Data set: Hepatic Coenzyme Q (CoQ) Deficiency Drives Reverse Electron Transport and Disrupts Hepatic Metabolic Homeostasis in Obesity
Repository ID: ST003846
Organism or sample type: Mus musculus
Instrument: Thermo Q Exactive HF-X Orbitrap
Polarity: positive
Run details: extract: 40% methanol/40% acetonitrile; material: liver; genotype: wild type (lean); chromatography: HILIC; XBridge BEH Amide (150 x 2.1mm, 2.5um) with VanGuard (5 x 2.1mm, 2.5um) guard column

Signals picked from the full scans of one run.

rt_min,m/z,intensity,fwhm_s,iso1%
8.20,340.882,2.4e4,17,-
8.20,176.056,2.3e4,8,-
8.20,231.084,2.3e4,53,-
8.20,308.886,2.2e4,16,-
8.20,158.045,1.9e4,8,-
8.22,309.129,4.5e4,7,-
8.22,226.988,2.0e4,17,-
8.24,389.257,8.1e4,377,-
8.24,838.165,5.8e4,5,-
8.24,371.113,5.7e4,13,-
8.24,170.129,3.0e4,87,-
8.24,178.116,3.0e4,49,-
8.24,419.918,2.3e4,10,-
8.24,193.131,2.0e4,84,-
8.24,346.233,1.8e4,61,-
8.26,172.072,1.4e5,7,-
8.26,175.072,1.4e5,7,-
8.26,432.280,1.3e5,270,25
8.26,332.170,1.0e5,5,-
8.26,253.999,9.7e4,10,-
8.26,247.982,9.2e4,8,-
8.26,401.214,8.5e4,5,-
8.26,289.992,8.0e4,10,-
8.26,441.155,7.8e4,7,-
8.26,328.205,6.1e4,125,-
8.26,313.954,4.4e4,8,-
8.26,375.099,3.7e4,12,-
8.26,250.111,3.5e4,4,-
8.26,298.097,2.7e4,5,-
8.26,140.032,1.9e4,52,-
8.26,195.173,1.9e4,113,-
8.26,251.056,1.8e4,41,-
8.29,170.043,1.8e5,5,-
8.29,361.059,1.6e5,5,-
8.29,355.043,1.2e5,5,-
8.29,383.041,1.1e5,5,-
8.29,268.011,1.0e5,8,-
8.29,333.061,9.3e4,5,-
8.29,320.170,8.9e4,5,-
8.29,249.016,7.9e4,8,-
